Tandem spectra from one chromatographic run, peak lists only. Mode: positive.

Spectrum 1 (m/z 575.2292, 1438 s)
(97.0747; 41), (105.0732; 44), (111.0880; 38), (129.0682; 43)
(143.0849; 55), (155.0847; 94), (167.0860; 51), (179.0839; 38)
(195.0806; 94), (223.0738; 100), (237.0904; 42), (307.1497; 38)
(330.1354; 46), (331.1439; 36), (333.1234; 44), (349.1592; 39)
(358.1325; 44), (373.1557; 44)

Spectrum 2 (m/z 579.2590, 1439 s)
(97.0767; 58), (105.0689; 51), (111.0878; 88), (119.0834; 46)
(169.0985; 60), (185.0984; 52), (213.0870; 100), (215.1069; 56)
(217.0951; 52), (227.1042; 80), (229.1212; 72), (247.1360; 52)
(395.2009; 70), (413.2014; 59), (423.1956; 57), (441.2056; 69)
(469.2023; 81), (505.2224; 48)

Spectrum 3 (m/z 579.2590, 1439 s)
(95.0844; 69), (97.0754; 71), (105.0690; 88), (111.0920; 64)
(121.0650; 54), (159.1147; 64), (169.0974; 74), (181.0980; 54)
(185.0989; 70), (187.0712; 62), (213.0885; 100), (215.0988; 58)
(227.1006; 85), (228.1071; 55), (229.1150; 67), (231.1327; 55)
(247.1274; 53), (259.1065; 56)

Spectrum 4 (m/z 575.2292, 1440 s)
(111.0902; 34), (155.0836; 29), (167.0814; 28), (223.0756; 82)
(225.0866; 25), (237.0877; 32), (363.1686; 30), (373.1569; 42)
(375.1570; 25), (381.1836; 28), (391.1660; 58), (409.1739; 49)
(419.1612; 50), (437.1729; 100), (438.1740; 37), (447.1611; 48)
(465.1616; 32), (483.1723; 50)

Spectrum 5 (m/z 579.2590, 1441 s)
(81.0685; 57), (97.0760; 66), (107.0829; 48), (157.0963; 54)
(169.1001; 47), (185.0969; 66), (213.0923; 79), (213.1264; 53)
(215.1053; 65), (227.1099; 52), (229.1191; 53), (241.1218; 53)
(245.1188; 58), (247.1339; 100), (301.1386; 58), (395.1998; 63)
(441.2065; 74), (469.1980; 69)

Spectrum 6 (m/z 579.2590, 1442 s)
(91.0557; 50), (97.0746; 46), (111.0902; 100), (119.0816; 60)
(121.0616; 46), (143.0852; 77), (157.1003; 42), (167.0794; 57)
(169.0983; 56), (183.1146; 54), (203.1068; 57), (213.0849; 55)
(227.0943; 88), (229.0808; 45), (229.1190; 87), (247.1265; 79)
(267.1143; 44), (325.1559; 52)

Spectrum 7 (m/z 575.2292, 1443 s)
(59.0618; 56), (97.0749; 58), (105.0638; 34), (111.0895; 75)
(125.1009; 51), (185.0946; 32), (223.0742; 100), (245.1012; 29)
(275.0954; 28), (330.1290; 30), (337.1351; 28), (345.1255; 35)
(349.1430; 31), (353.1884; 30), (363.1706; 64), (373.1518; 32)
(405.1367; 29), (437.1771; 45)

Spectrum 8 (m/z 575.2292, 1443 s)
(59.0617; 44), (81.0691; 59), (97.0731; 49), (105.0678; 45)
(107.0829; 50), (111.0882; 100), (119.0829; 45), (129.0639; 47)
(143.0817; 39), (155.0860; 42), (167.0844; 51), (181.0976; 48)
(195.0804; 53), (197.0994; 38), (199.0689; 38), (223.0769; 77)
(321.1499; 44), (347.1338; 50)

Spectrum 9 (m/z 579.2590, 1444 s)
(83.0518; 72), (97.0760; 84), (119.0866; 100), (159.0805; 92)
(184.0774; 56), (185.0961; 71), (187.0711; 52), (213.0872; 56)
(215.1008; 70), (227.1054; 52), (229.1166; 92), (231.1344; 51)
(313.1291; 57), (349.1404; 53), (367.2052; 87), (383.1837; 52)
(405.1742; 50), (439.1808; 68)

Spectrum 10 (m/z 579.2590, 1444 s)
(55.0555; 77), (59.0615; 68), (93.0696; 78), (95.0470; 74)
(95.0852; 76), (97.0740; 100), (99.0417; 66), (105.0690; 61)
(109.0998; 63), (111.0924; 76), (119.0847; 67), (125.1058; 64)
(159.0722; 61), (159.1108; 71), (175.0714; 62), (175.1098; 67)
(184.0738; 82), (187.1081; 58)

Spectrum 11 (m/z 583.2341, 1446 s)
(83.0475; 16), (97.0739; 17), (104.1064; 57), (111.0913; 17)
(184.0724; 100), (229.1222; 9), (337.1461; 9), (365.1381; 11)
(373.1614; 8), (375.1538; 10), (391.1663; 9), (419.1574; 12)
(437.1705; 13), (447.1538; 9), (465.1701; 25), (513.1901; 44)
(514.1802; 18), (565.2217; 8)

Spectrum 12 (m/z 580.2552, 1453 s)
(81.0704; 41), (83.0474; 52), (104.1060; 87), (111.0883; 79)
(184.0754; 85), (211.0941; 37), (227.1015; 81), (229.1198; 51)
(273.1176; 42), (299.1439; 39), (327.1610; 37), (339.1846; 50)
(367.2060; 100), (383.1886; 37), (393.1826; 52), (395.1923; 38)
(411.1942; 39), (457.1879; 46)

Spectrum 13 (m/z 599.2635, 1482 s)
(59.0603; 4), (97.0745; 3), (111.0909; 5), (125.1035; 2)
(153.0518; 1), (155.1027; 1), (175.1152; 1), (179.1007; 1)
(305.1575; 1), (307.1901; 2), (309.1068; 3), (311.1233; 100)
(311.3372; 2), (312.1288; 16), (312.2523; 1), (312.3187; 1)
(313.1390; 23), (314.1412; 2)

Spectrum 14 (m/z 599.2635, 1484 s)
(81.0739; 5), (83.0470; 13), (95.0508; 6), (97.0762; 18)
(111.0929; 16), (125.1031; 7), (141.0486; 5), (179.0943; 6)
(229.1290; 5), (231.1203; 6), (275.1642; 5), (311.1232; 100)
(312.1236; 11), (313.1426; 14), (361.1495; 5), (364.1652; 5)
(437.1626; 5), (599.2684; 9)

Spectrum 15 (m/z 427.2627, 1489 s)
(55.0548; 15), (59.0556; 19), (69.0322; 14), (81.0716; 34)
(93.0711; 25), (97.0772; 25), (99.0400; 15), (109.1012; 16)
(117.0678; 14), (121.0996; 17), (137.0535; 17), (157.1003; 20)
(159.1192; 17), (173.0882; 14), (190.1209; 14), (211.1131; 15)
(255.1564; 14), (427.2628; 100)

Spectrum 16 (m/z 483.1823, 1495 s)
(93.0699; 100), (105.0721; 55), (157.0978; 85), (167.0833; 49)
(169.0979; 56), (225.0891; 70), (303.1184; 50), (305.1281; 51)
(307.1394; 71), (314.1257; 54), (317.1289; 69), (318.1349; 61)
(319.1440; 67), (331.1433; 53), (332.1412; 50), (333.1171; 56)
(333.1583; 51), (335.1425; 48)

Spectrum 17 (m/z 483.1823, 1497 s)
(93.0716; 71), (97.0757; 62), (105.0698; 77), (119.0851; 78)
(171.0828; 67), (181.0986; 66), (225.0941; 100), (307.1402; 89)
(314.1252; 68), (317.1253; 100), (321.1477; 65), (332.1481; 83)
(335.1486; 63), (337.1600; 65), (345.1483; 69), (347.1541; 81)
(348.1517; 68), (377.1551; 74)

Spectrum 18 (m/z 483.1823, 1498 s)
(91.0535; 73), (105.0698; 100), (143.0851; 78), (169.0994; 54)
(225.0916; 58), (303.1142; 64), (305.1303; 73), (307.1382; 58)
(317.1271; 90), (318.1353; 62), (319.1409; 61), (320.1491; 55)
(330.1402; 58), (331.1431; 98), (332.1493; 61), (333.1350; 68)
(345.1369; 56), (347.1474; 63)

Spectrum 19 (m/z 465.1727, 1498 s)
(225.0904; 79), (317.1306; 32), (319.1434; 53), (333.1237; 44)
(347.1591; 56), (348.1517; 34), (360.1457; 38), (361.1273; 45)
(363.1716; 67), (377.1507; 41), (379.1339; 50), (379.1826; 33)
(391.1650; 66), (393.1789; 75), (401.1492; 33), (419.1679; 64)
(439.1824; 31), (447.1573; 100)

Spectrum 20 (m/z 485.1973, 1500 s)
(93.0677; 87), (105.0692; 71), (119.0869; 61), (143.0827; 78)
(155.0864; 89), (157.0997; 81), (166.0725; 62), (169.0971; 100)
(225.0894; 74), (316.1281; 69), (317.1310; 64), (318.1320; 57)
(319.1495; 54), (320.1497; 60), (331.1329; 65), (333.1332; 55)
(335.1379; 60), (363.1280; 66)

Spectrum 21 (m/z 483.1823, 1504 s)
(93.0687; 79), (97.0762; 100), (111.0916; 56), (125.0969; 50)
(155.0866; 41), (171.0945; 45), (211.0206; 47), (225.0878; 68)
(231.1530; 38), (253.1155; 54), (277.2095; 40), (347.1590; 38)
(363.1697; 48), (373.1515; 41), (375.1646; 43), (391.1555; 43)
(410.1620; 44), (447.1590; 42)

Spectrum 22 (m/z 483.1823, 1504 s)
(81.0687; 65), (83.0832; 81), (93.0674; 65), (95.0843; 77)
(97.0815; 100), (105.0684; 87), (107.0889; 75), (109.1016; 59)
(111.0912; 96), (117.0696; 61), (155.0836; 79), (157.0908; 60)
(169.0989; 58), (211.0157; 74), (317.1303; 59), (321.1452; 60)
(329.1394; 60), (347.1594; 87)

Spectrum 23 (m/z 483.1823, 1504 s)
(79.0531; 96), (81.0661; 74), (93.0693; 83), (97.0711; 90)
(105.0692; 100), (107.0863; 55), (109.0626; 67), (111.0902; 100)
(119.0799; 64), (241.0914; 70), (304.1227; 52), (316.1166; 60)
(318.1289; 73), (319.1392; 97), (321.1313; 66), (330.1376; 62)
(331.1529; 69), (360.1299; 51)

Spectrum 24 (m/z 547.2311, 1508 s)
(97.0748; 5), (111.0904; 5), (155.0880; 4), (169.0969; 4)
(183.0799; 5), (197.0942; 12), (199.1075; 10), (201.1234; 5)
(215.1087; 6), (225.0896; 60), (226.0954; 7), (227.1060; 21)
(228.1091; 6), (229.1191; 7), (231.1343; 5), (243.0999; 100)
(244.1017; 13), (247.1284; 12)

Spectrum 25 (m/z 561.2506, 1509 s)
(97.0752; 17), (111.0892; 11), (187.0766; 20), (201.1635; 7)
(217.1128; 7), (225.0894; 18), (227.1063; 12), (229.1259; 8)
(245.1179; 17), (247.1319; 8), (249.1411; 6), (263.1305; 9)
(501.2236; 10), (509.2476; 12), (511.2058; 24), (529.2181; 100)
(530.2184; 39), (531.2242; 8)

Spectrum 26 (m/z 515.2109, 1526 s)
(105.0669; 15), (225.0889; 71), (381.1781; 17), (391.1587; 13)
(395.1625; 42), (409.1783; 54), (410.1805; 18), (419.1547; 31)
(427.1852; 28), (437.1725; 100), (438.1740; 46), (455.1805; 94)
(456.1839; 28), (465.1651; 20), (483.1786; 27), (497.1913; 63)
(498.1978; 19), (515.2097; 61)

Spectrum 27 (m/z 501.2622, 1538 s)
(59.0554; 3), (81.0669; 3), (97.0717; 2), (133.0964; 2)
(217.1439; 2), (253.1175; 100), (253.2622; 4), (253.3021; 2)
(254.1231; 12), (254.1706; 4), (255.1260; 2), (271.1303; 11)
(272.1539; 3), (287.1204; 2), (293.1955; 2), (345.1469; 2)
(387.2031; 2), (469.2116; 2)

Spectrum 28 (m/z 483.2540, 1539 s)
(55.0196; 62), (55.0582; 65), (59.0585; 65), (67.0547; 60)
(69.0711; 99), (91.0520; 62), (93.0693; 64), (95.0860; 100)
(97.0750; 88), (105.0714; 94), (107.0845; 87), (111.0914; 95)
(121.0649; 61), (145.1007; 97), (155.0840; 66), (159.1110; 63)
(211.0248; 89), (211.0693; 60)

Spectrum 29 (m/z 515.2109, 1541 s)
(81.0702; 70), (83.0476; 58), (93.0678; 65), (95.0461; 46)
(105.0747; 65), (119.0782; 44), (121.1004; 48), (129.0696; 43)
(133.1016; 54), (143.0842; 100), (147.1155; 52), (169.0999; 53)
(197.0923; 62), (225.0902; 87), (309.1163; 51), (321.1501; 43)
(395.1570; 87), (409.1772; 43)

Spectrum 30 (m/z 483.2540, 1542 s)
(55.0541; 54), (79.0549; 55), (81.0693; 70), (93.0674; 58)
(95.0835; 74), (97.0729; 100), (107.0444; 65), (111.0852; 81)
(119.0856; 71), (121.0984; 62), (125.0900; 59), (131.0840; 56)
(161.0949; 65), (163.1148; 60), (167.0836; 53), (199.1062; 52)
(211.0281; 61), (253.1203; 64)

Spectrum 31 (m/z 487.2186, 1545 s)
(59.0586; 73), (91.0532; 79), (97.0746; 82), (107.0859; 55)
(109.1005; 78), (119.0851; 78), (121.0624; 54), (143.0830; 84)
(155.0832; 59), (159.1166; 63), (161.0944; 68), (169.0978; 50)
(197.0928; 57), (215.1027; 71), (225.0912; 100), (227.1034; 56)
(259.1570; 91), (441.2027; 70)

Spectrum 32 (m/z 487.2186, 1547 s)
(67.0512; 57), (81.0707; 98), (93.0711; 54), (95.0899; 48)
(97.0734; 69), (105.0676; 67), (107.0846; 81), (109.0984; 50)
(119.0866; 100), (121.0638; 48), (131.0893; 51), (145.1015; 70)
(149.0884; 70), (157.0984; 64), (225.0857; 49), (227.1083; 62)
(235.0553; 81), (262.1377; 49)

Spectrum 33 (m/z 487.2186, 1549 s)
(81.0678; 42), (95.0848; 45), (97.0752; 100), (107.0865; 41)
(111.0873; 70), (121.0623; 74), (121.1022; 49), (147.1107; 52)
(157.0955; 50), (159.1153; 55), (161.0952; 47), (171.1140; 47)
(185.1056; 48), (215.1093; 52), (227.0894; 63), (235.0640; 42)
(244.1041; 43), (469.1994; 59)

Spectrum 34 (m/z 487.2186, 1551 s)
(93.0657; 49), (95.0872; 64), (105.0677; 59), (107.0827; 69)
(111.0941; 59), (119.0855; 62), (121.0673; 60), (121.0965; 73)
(131.0849; 81), (147.1128; 62), (157.0956; 50), (170.1071; 44)
(197.0926; 44), (213.0866; 58), (213.1257; 48), (227.1039; 75)
(235.0618; 100), (451.1742; 56)

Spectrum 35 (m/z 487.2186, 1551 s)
(59.0614; 57), (81.0670; 53), (93.0702; 64), (95.0836; 74)
(97.0240; 44), (97.0735; 60), (105.0673; 43), (107.0850; 100)
(119.0890; 84), (121.0638; 84), (133.0992; 64), (142.0742; 56)
(158.1058; 42), (169.0963; 57), (183.1213; 45), (199.1092; 48)
(225.0951; 54), (235.0570; 94)

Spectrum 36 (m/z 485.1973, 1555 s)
(97.0724; 13), (142.0771; 12), (143.0833; 13), (155.0838; 25)
(157.0981; 12), (167.0830; 30), (169.0992; 47), (171.0779; 11)
(183.0808; 12), (197.0966; 74), (213.0893; 25), (215.1022; 11)
(223.0718; 54), (225.0897; 100), (226.0907; 17), (239.0780; 18)
(241.0872; 30), (243.0987; 13)

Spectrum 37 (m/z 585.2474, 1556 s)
(55.0553; 11), (83.0491; 45), (119.0854; 8), (155.0867; 5)
(169.0996; 15), (183.0804; 11), (197.0945; 54), (198.0982; 6)
(199.0721; 6), (213.0887; 9), (215.1073; 8), (223.0724; 21)
(224.0787; 8), (225.0894; 100), (226.0945; 16), (227.1046; 10)
(241.0849; 21), (243.0991; 23)

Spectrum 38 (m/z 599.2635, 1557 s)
(83.0483; 14), (111.0920; 11), (215.1055; 22), (223.0754; 15)
(225.0892; 100), (226.0917; 12), (227.0996; 7), (239.1031; 7)
(241.0830; 12), (255.1075; 7), (327.1100; 6), (421.1729; 10)
(439.1906; 13), (449.1695; 19), (450.1771; 6), (467.1827; 52)
(468.1841; 16), (499.2109; 7)

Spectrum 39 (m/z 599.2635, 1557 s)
(83.0496; 16), (111.0880; 7), (169.0984; 9), (197.0950; 37)
(211.0736; 6), (213.0908; 10), (215.1047; 21), (223.0746; 25)
(225.0892; 100), (226.0936; 22), (227.1046; 10), (239.1082; 7)
(241.0864; 9), (393.1848; 9), (421.1758; 10), (439.1866; 10)
(467.1827; 14), (468.1827; 8)

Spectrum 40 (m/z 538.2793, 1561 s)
(155.0831; 23), (169.0987; 10), (183.0804; 100), (184.0855; 16)
(197.0947; 33), (198.0987; 7), (201.0886; 24), (215.1044; 16)
(225.0907; 40), (226.0928; 11), (227.1057; 18), (229.1240; 7)
(243.0995; 30), (244.1049; 7), (247.1317; 28), (259.1288; 16)
(471.2154; 17), (472.2115; 9)

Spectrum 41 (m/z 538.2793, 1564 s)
(97.0745; 12), (155.0840; 14), (183.0796; 100), (184.0826; 17)
(197.0943; 22), (201.0915; 23), (215.1013; 16), (225.0897; 68)
(226.0950; 13), (227.1032; 20), (229.1198; 11), (243.1009; 97)
(244.1017; 12), (247.1313; 19), (259.1333; 15), (275.1269; 38)
(471.2144; 69), (472.2156; 25)

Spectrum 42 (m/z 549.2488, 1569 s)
(97.0757; 7), (111.0901; 11), (119.0832; 6), (155.0819; 8)
(169.0989; 8), (183.0793; 8), (197.0977; 17), (198.1017; 7)
(211.0736; 8), (213.0900; 8), (223.0732; 9), (225.0891; 100)
(226.0964; 21), (241.0813; 6), (243.0964; 9), (257.1145; 16)
(393.1824; 8), (421.1758; 9)

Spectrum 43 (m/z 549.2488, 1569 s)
(97.0740; 8), (105.0662; 9), (111.0912; 8), (155.0825; 8)
(157.0990; 8), (169.0987; 19), (171.0782; 10), (184.0716; 10)
(187.1095; 10), (196.0877; 10), (197.0950; 43), (198.0971; 8)
(213.0862; 11), (215.1047; 11), (223.0725; 10), (225.0905; 100)
(226.0962; 21), (360.1443; 9)

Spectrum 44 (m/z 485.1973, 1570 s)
(81.0687; 82), (91.0547; 88), (93.0690; 100), (95.0858; 62)
(97.0773; 78), (105.0673; 80), (107.0870; 80), (119.0880; 59)
(121.0992; 70), (143.0807; 82), (157.0983; 88), (161.1274; 59)
(167.0751; 58), (169.0974; 91), (170.1026; 60), (197.0951; 66)
(213.0953; 69), (225.0911; 82)

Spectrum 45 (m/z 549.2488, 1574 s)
(97.0728; 8), (111.0899; 13), (169.1003; 9), (171.0787; 9)
(184.0723; 8), (197.0950; 16), (213.0891; 8), (215.1101; 11)
(225.0886; 100), (226.0943; 19), (227.1011; 6), (241.0809; 7)
(243.1006; 7), (257.1142; 16), (336.1464; 8), (393.1831; 15)
(421.1778; 9), (435.1852; 7)

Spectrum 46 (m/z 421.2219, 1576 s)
(55.0539; 60), (57.0749; 65), (67.0559; 93), (67.0717; 61)
(79.0532; 90), (81.0705; 87), (83.0854; 77), (93.0681; 80)
(95.0877; 54), (97.0739; 100), (107.0807; 65), (109.0998; 74)
(111.0862; 46), (117.0689; 61), (131.0814; 60), (208.1249; 44)
(215.0917; 48), (231.1407; 43)

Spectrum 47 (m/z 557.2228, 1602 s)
(91.0533; 45), (97.0705; 42), (105.0686; 91), (111.0901; 44)
(119.0819; 42), (131.0818; 100), (145.0995; 40), (155.0819; 51)
(169.0967; 90), (197.0955; 46), (225.0863; 51), (239.0783; 49)
(321.1447; 43), (333.1278; 49), (345.1552; 58), (363.1714; 41)
(373.1521; 43), (391.1655; 50)

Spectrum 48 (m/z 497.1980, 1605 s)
(93.0709; 59), (97.0690; 53), (107.0843; 61), (111.0922; 54)
(119.0831; 55), (143.0819; 56), (225.0907; 100), (231.1321; 47)
(239.0708; 45), (333.1364; 43), (343.1100; 44), (345.1472; 62)
(347.1686; 44), (360.1357; 44), (375.1191; 60), (391.1689; 43)
(393.1779; 62), (437.1682; 80)

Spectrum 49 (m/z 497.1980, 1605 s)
(91.0562; 94), (93.0689; 81), (97.0761; 97), (105.0708; 74)
(109.1017; 52), (111.0869; 59), (119.0857; 94), (131.0858; 59)
(143.0853; 71), (145.0988; 53), (157.0957; 62), (167.0827; 54)
(287.1050; 56), (305.1283; 50), (317.1268; 60), (319.1389; 82)
(331.1394; 100), (359.1395; 54)

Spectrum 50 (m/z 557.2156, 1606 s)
(131.0837; 47), (155.0864; 23), (225.0883; 43), (239.0716; 23)
(363.1693; 26), (373.1548; 27), (391.1655; 72), (393.1664; 22)
(401.1520; 39), (409.1774; 45), (419.1626; 83), (420.1641; 30)
(437.1724; 100), (438.1769; 30), (447.1549; 58), (465.1656; 57)
(466.1689; 22), (497.1880; 22)

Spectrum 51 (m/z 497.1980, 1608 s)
(111.0907; 55), (119.0842; 78), (131.0826; 49), (145.0977; 50)
(211.0709; 47), (223.0703; 62), (225.0901; 100), (333.1395; 49)
(343.0965; 54), (347.1390; 48), (349.1527; 55), (363.1649; 51)
(375.1613; 55), (376.1620; 62), (391.1609; 84), (393.1763; 46)
(419.1653; 50), (437.1699; 65)

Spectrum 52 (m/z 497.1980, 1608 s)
(91.0525; 70), (105.0675; 100), (119.0842; 57), (143.0796; 52)
(145.0964; 58), (155.0845; 80), (169.0992; 78), (225.0899; 81)
(304.1220; 56), (319.1374; 62), (321.1548; 78), (330.1327; 58)
(331.1462; 97), (333.1392; 53), (343.1014; 59), (345.1241; 62)
(351.1334; 52), (361.1333; 60)

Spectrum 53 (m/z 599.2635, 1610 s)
(83.0502; 98), (97.0748; 63), (105.0686; 73), (111.0903; 73)
(213.0967; 82), (223.0744; 88), (225.0899; 90), (227.1019; 100)
(239.0701; 77), (241.0851; 61), (375.1668; 89), (376.1728; 75)
(377.1793; 77), (393.1829; 88), (394.1768; 63), (403.1670; 69)
(421.1770; 99), (449.1713; 67)

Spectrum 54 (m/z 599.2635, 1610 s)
(83.0495; 100), (105.0679; 72), (111.0906; 97), (119.0847; 48)
(131.0860; 72), (157.0989; 46), (213.0910; 48), (223.0750; 96)
(225.0888; 50), (227.1053; 62), (239.0677; 49), (241.0869; 57)
(319.1461; 57), (320.1453; 52), (348.1496; 51), (361.1518; 43)
(375.1620; 44), (394.1797; 43)

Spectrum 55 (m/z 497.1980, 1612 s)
(93.0721; 53), (105.0679; 71), (107.0856; 50), (111.0914; 72)
(119.0842; 100), (155.0837; 62), (157.0978; 51), (197.0912; 56)
(225.0921; 90), (343.0980; 60), (345.1310; 70), (349.1467; 55)
(363.1714; 70), (365.1686; 68), (377.1521; 60), (389.1106; 54)
(391.1638; 55), (437.1716; 66)

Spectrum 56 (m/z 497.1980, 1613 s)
(93.0684; 100), (95.0863; 67), (105.0697; 71), (109.1027; 64)
(111.0906; 53), (119.0838; 65), (131.0834; 64), (145.0997; 50)
(157.0965; 50), (159.1153; 45), (169.1014; 54), (304.1232; 47)
(317.1294; 66), (330.1365; 48), (331.1396; 53), (343.1022; 45)
(345.1420; 46), (359.1417; 48)

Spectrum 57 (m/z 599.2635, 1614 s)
(55.0541; 100), (83.0494; 74), (91.0553; 41), (97.0733; 57)
(105.0688; 74), (111.0915; 99), (119.0840; 71), (133.1012; 46)
(143.0875; 43), (213.0887; 40), (225.0866; 47), (227.1037; 73)
(239.0683; 48), (334.1621; 40), (336.1368; 38), (346.1466; 44)
(347.1646; 41), (365.1729; 39)

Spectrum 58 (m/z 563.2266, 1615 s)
(109.0638; 18), (111.0940; 25), (169.0977; 18), (171.0844; 23)
(183.1160; 18), (195.0791; 29), (211.1097; 100), (212.1130; 24)
(223.0794; 24), (225.0887; 59), (226.0924; 21), (239.1057; 19)
(247.1105; 18), (249.1196; 18), (251.1107; 18), (255.0982; 24)
(262.1302; 19), (265.1205; 19)

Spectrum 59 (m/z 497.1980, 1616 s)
(95.0832; 62), (97.0738; 100), (107.0811; 70), (109.0978; 52)
(111.0910; 60), (117.0711; 37), (121.0980; 97), (133.0998; 85)
(135.1158; 50), (157.0979; 38), (159.1082; 83), (161.1165; 39)
(171.0753; 36), (178.1637; 37), (225.0960; 44), (299.1007; 53)
(348.1638; 38), (373.1538; 44)

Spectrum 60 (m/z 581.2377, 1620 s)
(211.1115; 10), (225.0941; 4), (255.1012; 12), (425.1693; 4)
(453.1674; 6), (471.1766; 7), (485.1917; 10), (486.1988; 4)
(499.1787; 5), (503.2026; 8), (513.1911; 6), (531.1998; 28)
(532.2047; 11), (545.2152; 12), (546.2197; 4), (563.2234; 100)
(564.2277; 34), (565.2290; 6)

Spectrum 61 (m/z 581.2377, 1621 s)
(111.0882; 18), (171.0817; 24), (211.1109; 100), (212.1118; 20)
(223.0760; 15), (225.0873; 63), (226.0933; 16), (239.1085; 23)
(249.1240; 16), (255.1028; 46), (425.1721; 21), (453.1617; 16)
(471.1797; 19), (485.1907; 29), (503.2048; 24), (531.2000; 53)
(563.2256; 38), (564.2230; 15)

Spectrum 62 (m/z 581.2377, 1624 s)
(97.0791; 15), (107.0846; 15), (111.0877; 26), (171.0755; 33)
(181.0964; 15), (187.0776; 18), (195.0769; 23), (196.0910; 15)
(197.0914; 15), (211.1096; 100), (212.1142; 31), (223.0867; 18)
(225.0915; 43), (235.1117; 15), (237.1264; 18), (249.1234; 23)
(255.0972; 19), (277.1192; 19)

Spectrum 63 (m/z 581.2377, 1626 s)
(93.0673; 16), (97.0743; 22), (111.0902; 30), (119.0825; 21)
(143.0840; 23), (171.0798; 18), (183.1094; 20), (187.0735; 20)
(211.1077; 100), (212.1105; 18), (215.0711; 14), (219.1006; 14)
(223.0997; 13), (224.0804; 16), (225.0906; 28), (249.1285; 15)
(255.1013; 19), (265.1214; 19)

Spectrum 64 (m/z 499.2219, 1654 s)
(59.0600; 71), (93.0714; 96), (97.0732; 90), (111.0884; 46)
(133.0987; 48), (219.1323; 55), (237.1422; 75), (255.1340; 50)
(277.2142; 46), (295.1487; 47), (350.1729; 57), (375.1804; 47)
(383.1930; 47), (393.1750; 100), (406.1440; 58), (421.1992; 47)
(439.1903; 85), (440.1842; 52)

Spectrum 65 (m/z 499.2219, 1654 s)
(59.0619; 70), (85.0623; 87), (95.0477; 86), (97.0731; 100)
(111.0884; 84), (131.0863; 80), (145.0988; 79), (147.0747; 67)
(155.0823; 65), (157.0922; 71), (171.1151; 68), (229.1129; 73)
(305.1321; 73), (320.1513; 70), (321.1569; 72), (322.1760; 70)
(332.1377; 67), (378.1467; 68)

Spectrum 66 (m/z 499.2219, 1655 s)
(59.0595; 62), (81.0710; 92), (83.0487; 45), (93.0693; 84)
(95.0856; 67), (97.0755; 89), (107.0843; 91), (121.1008; 100)
(131.0855; 61), (137.1058; 62), (157.1016; 77), (173.1276; 59)
(249.1073; 45), (283.1434; 71), (293.1291; 49), (305.1241; 50)
(317.1245; 61), (321.1544; 52)

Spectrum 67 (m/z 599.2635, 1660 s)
(83.0492; 60), (97.0750; 30), (111.0912; 53), (213.0869; 21)
(365.1823; 18), (375.1681; 21), (383.1822; 22), (393.1917; 31)
(394.1841; 17), (407.1518; 18), (411.1933; 54), (421.1755; 47)
(439.1870; 100), (440.1927; 27), (453.1994; 32), (455.1805; 27)
(499.1967; 22), (521.2346; 23)

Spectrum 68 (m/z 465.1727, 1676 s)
(93.0701; 57), (147.0921; 50), (151.0688; 51), (181.1195; 53)
(197.0405; 75), (303.1173; 62), (317.1279; 93), (320.1471; 62)
(321.1549; 52), (330.1396; 60), (331.1457; 100), (333.1188; 54)
(335.1690; 51), (345.1580; 54), (358.1433; 59), (359.1509; 63)
(360.1481; 58), (391.1679; 49)

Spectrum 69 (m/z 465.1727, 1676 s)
(69.0673; 66), (81.0705; 92), (95.0844; 72), (97.0776; 81)
(105.0731; 85), (119.0854; 81), (157.0954; 97), (290.1060; 71)
(303.1151; 61), (316.1215; 59), (317.1326; 93), (319.1421; 64)
(330.1426; 60), (331.1428; 90), (332.1507; 72), (333.1213; 100)
(333.1624; 55), (347.1419; 71)

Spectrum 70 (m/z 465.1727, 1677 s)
(97.0754; 84), (111.0885; 62), (161.0985; 48), (333.1420; 49)
(334.1196; 48), (335.1662; 48), (347.1648; 45), (348.1510; 56)
(349.1584; 54), (358.1334; 73), (363.1695; 62), (373.1548; 72)
(375.1554; 67), (377.1415; 75), (391.1638; 100), (393.1690; 45)
(419.1617; 89), (437.1678; 62)

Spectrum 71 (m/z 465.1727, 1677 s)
(57.0692; 51), (79.0524; 56), (95.0464; 51), (95.0854; 54)
(97.0742; 49), (105.0709; 85), (107.0868; 57), (119.0849; 66)
(145.0959; 65), (307.1520; 47), (315.1068; 53), (319.1461; 100)
(330.1375; 62), (331.1511; 52), (333.1392; 62), (345.1228; 48)
(347.1516; 61), (359.1383; 65)

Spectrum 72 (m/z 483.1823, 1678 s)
(95.0843; 45), (97.0740; 70), (107.0803; 42), (111.0884; 100)
(314.1302; 80), (329.1520; 78), (364.1454; 64), (365.1581; 52)
(375.1716; 48), (391.1534; 71), (393.1693; 54), (409.1436; 72)
(410.1441; 45), (419.1555; 78), (437.1739; 50), (455.1754; 47)
(465.1648; 57), (483.1781; 60)

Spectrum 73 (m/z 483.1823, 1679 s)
(59.0600; 42), (67.0564; 42), (93.0707; 51), (95.0477; 41)
(95.0849; 60), (97.0744; 48), (105.0672; 85), (107.0860; 54)
(111.0873; 68), (119.0855; 44), (125.1028; 45), (145.0952; 43)
(314.1264; 100), (316.1274; 46), (317.1298; 74), (333.1271; 51)
(364.1266; 45), (389.1179; 51)

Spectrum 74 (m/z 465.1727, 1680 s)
(91.0530; 79), (97.0761; 81), (105.0673; 94), (107.0840; 76)
(111.0903; 77), (123.0776; 75), (306.1375; 92), (307.1088; 98)
(317.1296; 80), (320.1446; 100), (330.1359; 75), (331.1471; 74)
(333.1256; 67), (359.1297; 66), (360.1422; 71), (363.1516; 75)
(375.1655; 64), (377.1439; 75)

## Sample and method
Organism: Sarcandra hainanensis
Acquired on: 6520B Q-TOF LC/MS
Study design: UPLC-MS/MS profiling of a Sarcandra hainanensis plant extract to discover lindenane sesquiterpenoids. Runs differ only by the precursor m/z range acquired; there is no comparison between experimental groups.
Sample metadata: material: plant extract
Data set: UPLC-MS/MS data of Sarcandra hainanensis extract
